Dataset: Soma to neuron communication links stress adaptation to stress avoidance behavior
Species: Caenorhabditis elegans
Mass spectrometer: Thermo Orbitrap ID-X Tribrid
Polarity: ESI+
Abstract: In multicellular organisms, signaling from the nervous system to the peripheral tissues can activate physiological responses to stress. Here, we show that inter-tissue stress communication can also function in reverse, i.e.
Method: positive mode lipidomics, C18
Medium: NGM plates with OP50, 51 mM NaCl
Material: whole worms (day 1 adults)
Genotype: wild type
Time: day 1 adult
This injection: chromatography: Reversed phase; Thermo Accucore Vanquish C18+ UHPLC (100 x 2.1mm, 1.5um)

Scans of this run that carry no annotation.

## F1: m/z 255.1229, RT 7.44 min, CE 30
strong (>30%): 62.022 117.936 121.101 244.862

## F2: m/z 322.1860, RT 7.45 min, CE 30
strong (>30%): 91.781 100.628 152.091

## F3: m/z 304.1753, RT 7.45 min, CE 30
strong (>30%): 61.603 67.379 117.152 169.089

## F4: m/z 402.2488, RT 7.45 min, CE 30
strong (>30%): 85.243 102.128 124.547 130.782 131.698 288.026

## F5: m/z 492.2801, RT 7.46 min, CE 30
strong (>30%): 70.342 81.505 281.621

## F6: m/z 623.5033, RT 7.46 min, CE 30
strong (>30%): 67.054 69.070 81.070 91.054 93.070 95.086 107.085 109.101 117.070 121.101 134.082 167.086 220.876 271.192 339.289 347.666 623.501

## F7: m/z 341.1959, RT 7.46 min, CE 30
strong (>30%): 57.699 96.976 98.398 110.671

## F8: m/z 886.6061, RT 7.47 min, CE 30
strong (>30%): 184.073
weak (<5%): 296.171 633.655 828.551

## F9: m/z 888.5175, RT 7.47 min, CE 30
strong (>30%): 119.086 184.073
medium (5-30%): 185.078 279.125 363.169 419.234 550.286 749.630

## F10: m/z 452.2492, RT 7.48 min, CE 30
strong (>30%): 65.164 72.429 125.245 133.086 146.365 156.563 239.677 261.176 292.504 305.091

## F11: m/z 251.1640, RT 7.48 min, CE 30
strong (>30%): 73.715 77.608 83.864 101.521 104.993 154.273 169.083

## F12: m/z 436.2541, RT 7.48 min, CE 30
strong (>30%): 111.886 149.024 199.004
medium (5-30%): 186.024

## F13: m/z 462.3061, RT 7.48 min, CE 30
strong (>30%): 70.898 88.111 101.084 108.904 126.878

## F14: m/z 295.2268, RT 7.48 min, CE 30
strong (>30%): 54.059 59.746 87.644 99.383 163.826 288.935

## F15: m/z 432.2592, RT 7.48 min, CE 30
strong (>30%): 88.112 97.065 363.993 370.984

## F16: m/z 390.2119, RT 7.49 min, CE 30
strong (>30%): 149.023
medium (5-30%): 50.942 71.085 85.949 95.043 106.062 127.149 137.849 167.989 186.116 313.307

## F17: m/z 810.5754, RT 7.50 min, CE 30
strong (>30%): 184.073
medium (5-30%): 752.527
weak (<5%): 86.096

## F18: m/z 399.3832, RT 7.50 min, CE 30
strong (>30%): 69.070 71.085 83.085 84.080 97.101 111.117 198.914

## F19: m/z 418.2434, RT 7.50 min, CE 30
strong (>30%): 53.998 88.112 116.147 172.796 188.190

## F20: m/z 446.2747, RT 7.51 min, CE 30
strong (>30%): 64.016 84.920 88.112 102.127 363.251 412.025

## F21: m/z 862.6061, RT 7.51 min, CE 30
strong (>30%): 184.073
medium (5-30%): 804.549
weak (<5%): 119.120 150.025 411.908 687.836

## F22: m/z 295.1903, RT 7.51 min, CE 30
strong (>30%): 53.137 156.790

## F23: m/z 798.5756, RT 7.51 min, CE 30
strong (>30%): 184.073
medium (5-30%): 86.097 120.896 197.905 294.910 555.417

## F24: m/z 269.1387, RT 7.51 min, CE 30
strong (>30%): 76.769 76.775 118.523 123.080 176.241 215.351

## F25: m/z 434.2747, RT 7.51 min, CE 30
strong (>30%): 53.558 54.549 87.956 133.130 147.845 189.599

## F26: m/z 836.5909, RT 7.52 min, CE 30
strong (>30%): 184.073
weak (<5%): 778.534

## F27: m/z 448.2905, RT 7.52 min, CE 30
strong (>30%): 56.057 71.093 88.112 214.938 385.718

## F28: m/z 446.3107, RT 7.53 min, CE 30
strong (>30%): 88.112 266.918 374.952 434.363

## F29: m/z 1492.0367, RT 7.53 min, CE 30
strong (>30%): 184.073
weak (<5%): 623.592

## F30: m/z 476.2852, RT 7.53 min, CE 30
strong (>30%): 71.790 87.973 110.969 143.647 157.989

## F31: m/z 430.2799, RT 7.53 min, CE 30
strong (>30%): 74.013 88.112 296.311 329.120 390.126

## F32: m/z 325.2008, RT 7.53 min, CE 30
strong (>30%): 59.798 68.939 87.372 102.706 140.059

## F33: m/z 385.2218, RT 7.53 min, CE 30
strong (>30%): 52.444 64.184 78.666 97.065 100.535 102.739 109.065 147.422 210.708 217.319

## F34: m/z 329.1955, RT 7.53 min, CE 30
strong (>30%): 135.155 160.195 208.891

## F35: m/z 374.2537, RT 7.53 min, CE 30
strong (>30%): 88.112 154.986 243.006 263.528

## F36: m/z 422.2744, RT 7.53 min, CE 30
strong (>30%): 81.089 116.925 283.766 283.802

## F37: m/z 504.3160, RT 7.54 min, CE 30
strong (>30%): 88.112 117.047 206.964 384.204

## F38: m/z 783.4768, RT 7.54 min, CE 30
strong (>30%): 164.008 184.074 185.077 642.464
medium (5-30%): 120.966 175.153 186.077 187.081 626.908

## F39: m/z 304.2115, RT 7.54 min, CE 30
strong (>30%): 93.334 120.994 127.945 197.908

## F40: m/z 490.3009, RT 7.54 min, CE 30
strong (>30%): 88.112 143.096 319.309 357.125
